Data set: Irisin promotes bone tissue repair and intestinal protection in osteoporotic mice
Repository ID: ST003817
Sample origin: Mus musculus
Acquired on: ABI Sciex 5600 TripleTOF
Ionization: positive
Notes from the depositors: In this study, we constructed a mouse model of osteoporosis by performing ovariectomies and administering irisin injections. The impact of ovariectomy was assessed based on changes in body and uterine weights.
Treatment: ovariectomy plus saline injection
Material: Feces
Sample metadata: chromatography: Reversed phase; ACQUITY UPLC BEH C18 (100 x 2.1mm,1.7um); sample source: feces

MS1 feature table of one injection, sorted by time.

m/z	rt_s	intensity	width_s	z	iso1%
234.1707	135	9.9e5	6	-	-
236.0560	136	3.4e6	4	-	-
241.1190	136	2.1e6	11	-	-
264.1602	136	1.4e6	5	-	-
132.0810	136	1.4e6	5	-	-
314.2083	136	1.3e6	13	-	-
361.1973	136	1.2e6	10	-	-
130.0654	136	1.1e6	8	-	-
201.6108	136	1.1e6	4	-	-
287.1610	136	1.1e6	20	-	-
138.0552	136	8.5e6	6	1	7
200.0478	136	3.4e6	5	-	-
585.3763	136	2.8e6	4	1	30
228.1350	136	2.4e6	8	-	-
337.1402	136	1.8e6	8	-	-
167.0819	136	1.7e6	6	-	-
356.2188	136	1.5e6	4	-	-
202.0449	136	1.1e6	5	-	-
279.1712	136	1.0e6	9	-	-
354.1668	136	1.0e6	6	-	-
275.1609	136	9.6e5	15	-	-
391.2446	136	9.4e5	4	-	-
310.1406	136	9.2e5	6	-	-
90.9677	137	6.5e6	6	-	-
272.2340	137	5.0e6	4	1	12
108.9781	137	3.2e6	6	-	-
249.1241	137	1.8e6	11	-	-
97.0654	137	1.8e6	18	-	-
211.1083	137	1.8e6	8	-	-
281.1140	137	1.7e6	6	-	-
324.1563	137	1.6e6	7	-	-
78.9678	137	9.9e5	6	-	-
165.1390	137	9.7e5	17	-	-
322.2135	138	4.0e6	6	1	17
115.0758	138	4.0e6	9	-	-
281.1869	138	2.2e6	6	-	-
251.1034	138	2.0e6	6	-	-
163.0427	138	1.2e6	4	-	-
319.1523	138	5.6e6	5	-	-
285.1817	138	2.4e6	8	-	-
263.1035	138	1.5e6	9	-	-
178.1343	138	1.4e6	6	-	-
282.1820	138	9.3e5	14	-	-
260.0961	138	8.6e5	3	-	-
271.1786	139	2.0e6	4	-	-
245.1615	139	1.6e6	8	-	-
315.2048	139	1.2e6	11	-	-
283.1761	140	5.0e6	10	-	-
305.1581	140	4.6e6	9	1	12
290.1901	140	4.1e6	5	3	56
341.1003	140	3.2e6	4	-	-
249.0877	140	1.4e6	7	-	-
97.9918	140	1.2e6	173	-	-
330.2034	140	1.2e6	11	-	-
127.0394	140	4.9e6	11	-	-
311.6825	140	2.1e6	5	2	29
252.1602	140	1.3e6	6	-	-
328.1876	140	1.2e6	14	-	-
317.1716	140	1.1e6	7	-	-
222.1495	140	1.0e6	15	-	-
225.1240	141	4.0e6	5	-	-
402.2136	141	3.8e6	4	1	25
286.1770	141	2.5e6	11	-	-
277.1191	141	2.3e6	14	-	-
267.6743	141	1.8e6	5	2	34
301.1766	141	1.7e6	6	-	-
227.1508	141	1.2e6	8	-	-
323.1612	142	5.2e6	10	1	16
156.1023	142	4.8e6	12	1	11
319.1376	142	3.0e6	5	-	-
207.1020	142	2.6e6	5	-	-
234.1343	142	2.5e6	6	-	-
300.1929	142	2.3e6	10	-	-
224.0924	142	1.9e6	6	-	-
314.1816	142	1.7e6	6	-	-
297.1553	142	1.5e6	6	-	-
273.1606	142	1.3e6	5	-	-
221.1166	142	9.9e5	4	-	-
172.0972	143	1.8e6	16	-	-
316.2239	143	1.7e6	6	-	-
197.1289	143	1.6e6	9	-	-
435.1295	143	8.9e5	4	-	-
285.1089	143	2.2e6	4	-	-
265.0826	143	1.1e6	6	-	-
322.1769	144	2.9e6	5	-	-
210.1130	144	1.8e6	10	-	-
295.1163	144	1.7e6	6	-	-
333.1167	144	1.4e6	6	-	-
225.0875	144	1.2e6	8	-	-
243.6868	144	8.5e5	5	-	-
295.1296	145	6.0e6	4	1	14
184.0972	145	1.6e6	8	-	-
292.1299	145	1.4e6	7	-	-
176.0422	145	1.4e6	5	-	-
167.0130	145	1.3e6	176	-	-
112.0509	145	1.2e6	4	-	-
248.1863	145	1.0e6	4	-	-
435.2596	145	9.5e5	3	-	-
392.2189	145	8.8e5	12	-	-
262.1656	145	5.4e6	5	1	12
